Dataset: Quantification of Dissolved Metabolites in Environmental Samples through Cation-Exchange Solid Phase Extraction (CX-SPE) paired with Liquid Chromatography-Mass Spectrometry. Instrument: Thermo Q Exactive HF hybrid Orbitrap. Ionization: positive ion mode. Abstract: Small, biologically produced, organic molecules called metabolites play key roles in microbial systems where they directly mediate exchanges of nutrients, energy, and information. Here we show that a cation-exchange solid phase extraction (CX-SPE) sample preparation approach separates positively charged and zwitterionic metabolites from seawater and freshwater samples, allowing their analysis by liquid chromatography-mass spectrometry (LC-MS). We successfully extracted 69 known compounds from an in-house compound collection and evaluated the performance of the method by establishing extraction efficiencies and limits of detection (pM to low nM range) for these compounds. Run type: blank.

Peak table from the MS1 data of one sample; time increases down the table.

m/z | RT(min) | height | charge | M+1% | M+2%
172.923 | 14.62 | 2.3e4 | - | - | -
222.879 | 14.62 | 2.2e4 | - | - | -
290.908 | 14.62 | 1.8e4 | - | - | -
368.037 | 14.62 | 1.8e4 | - | - | -
123.041 | 14.62 | 1.6e4 | - | - | -
360.867 | 14.62 | 1.5e4 | - | - | -
97.051 | 14.62 | 1.5e4 | - | - | -
70.041 | 14.62 | 1.4e4 | - | - | -
276.898 | 14.64 | 1.0e5 | - | - | -
270.885 | 14.64 | 5.9e4 | - | - | -
442.860 | 14.64 | 1.6e4 | - | - | -
404.844 | 14.64 | 1.3e4 | - | - | -
466.004 | 14.65 | 1.6e4 | - | - | -
298.880 | 14.67 | 6.8e4 | - | - | -
190.108 | 14.67 | 1.5e4 | - | - | -
346.844 | 14.69 | 2.6e4 | - | - | -
388.875 | 14.69 | 2.3e4 | - | - | -
410.857 | 14.69 | 1.6e4 | - | - | -
362.847 | 14.69 | 1.6e4 | - | - | -
90.055 | 14.69 | 1.5e4 | - | - | -
286.866 | 14.70 | 2.0e4 | - | - | -
254.916 | 14.70 | 2.0e4 | - | - | -
86.097 | 14.70 | 1.4e4 | - | - | -
396.847 | 14.72 | 3.5e4 | - | - | -
420.793 | 14.72 | 1.5e4 | - | - | -
354.027 | 14.74 | 1.2e5 | - | - | -
180.895 | 14.74 | 7.4e4 | - | - | -
418.829 | 14.74 | 2.8e4 | - | - | -
495.958 | 14.74 | 2.2e4 | - | - | -
322.826 | 14.74 | 1.9e4 | - | - | -
205.947 | 14.74 | 1.5e4 | - | - | -
262.872 | 14.74 | 1.4e4 | - | - | -
482.797 | 14.74 | 1.4e4 | - | - | -
420.877 | 14.74 | 1.4e4 | - | - | -
306.852 | 14.75 | 1.1e5 | - | - | -
300.844 | 14.75 | 3.8e4 | - | - | -
426.801 | 14.75 | 3.1e4 | - | - | -
516.797 | 14.75 | 1.5e4 | - | - | -
615.907 | 14.77 | 1.4e4 | - | - | -
207.109 | 14.79 | 5.3e4 | - | - | -
404.819 | 14.80 | 9.5e4 | - | - | -
524.769 | 14.80 | 5.0e4 | - | - | -
473.976 | 14.82 | 1.0e5 | - | - | -
184.949 | 14.82 | 6.7e4 | - | - | -
460.815 | 14.82 | 5.7e4 | - | - | -
304.899 | 14.82 | 4.0e4 | - | - | -
424.847 | 14.82 | 2.5e4 | - | - | -
580.764 | 14.82 | 2.2e4 | - | - | -
644.718 | 14.82 | 2.1e4 | - | - | -
273.147 | 14.82 | 1.9e4 | - | - | -
312.041 | 14.82 | 1.8e4 | - | - | -
272.153 | 14.82 | 1.6e4 | - | - | -
136.076 | 14.82 | 1.5e4 | - | - | -
406.815 | 14.82 | 1.4e4 | - | - | -
575.808 | 14.82 | 1.4e4 | - | - | -
335.102 | 14.82 | 1.4e4 | - | - | -
340.865 | 14.83 | 7.5e4 | - | - | -
593.925 | 14.83 | 4.2e4 | - | - | -
144.934 | 14.83 | 3.8e4 | - | - | -
384.832 | 14.83 | 3.6e4 | - | - | -
518.761 | 14.83 | 2.9e4 | - | - | -
591.403 | 14.83 | 2.0e4 | - | - | -
264.892 | 14.83 | 1.5e4 | - | - | -
355.030 | 14.83 | 1.4e4 | - | - | -
398.811 | 14.85 | 5.2e4 | - | - | -
98.985 | 14.85 | 1.9e4 | - | - | -
181.170 | 14.85 | 1.5e4 | - | - | -
278.862 | 14.87 | 8.9e4 | - | - | -
732.774 | 14.87 | 2.6e4 | - | - | -
127.050 | 14.87 | 1.5e4 | - | - | -
191.018 | 14.87 | 1.5e4 | - | - | -
223.977 | 14.88 | 4.0e4 | - | - | -
251.991 | 14.88 | 3.9e4 | - | - | -
452.322 | 14.88 | 1.6e4 | - | - | -
188.128 | 14.88 | 1.5e4 | - | - | -
230.995 | 14.88 | 1.5e4 | - | - | -
180.102 | 14.88 | 1.4e4 | - | - | -
218.975 | 14.90 | 2.6e4 | - | - | -
712.952 | 14.90 | 1.9e4 | - | - | -
260.001 | 14.90 | 1.8e4 | - | - | -
259.929 | 14.90 | 1.8e4 | - | - | -
120.957 | 14.90 | 1.6e4 | - | - | -
114.055 | 14.90 | 1.4e4 | - | - | -
141.066 | 14.90 | 1.4e4 | - | - | -
141.102 | 14.90 | 1.4e4 | - | - | -
290.072 | 14.92 | 6.5e4 | - | - | -
296.045 | 14.92 | 5.0e4 | - | - | -
722.864 | 14.92 | 3.6e4 | - | - | -
597.959 | 14.92 | 2.8e4 | - | - | -
352.260 | 14.92 | 1.6e4 | - | - | -
478.010 | 14.92 | 1.5e4 | - | - | -
239.149 | 14.92 | 1.4e4 | - | - | -
147.055 | 14.92 | 1.4e4 | - | - | -
722.509 | 14.92 | 1.4e4 | - | - | -
252.977 | 14.93 | 1.2e5 | - | - | -
194.085 | 14.93 | 9.5e4 | - | - | -
372.926 | 14.93 | 7.0e4 | - | - | -
248.022 | 14.93 | 6.0e4 | - | - | -
487.921 | 14.93 | 5.9e4 | - | - | -
602.914 | 14.93 | 5.5e4 | - | - | -
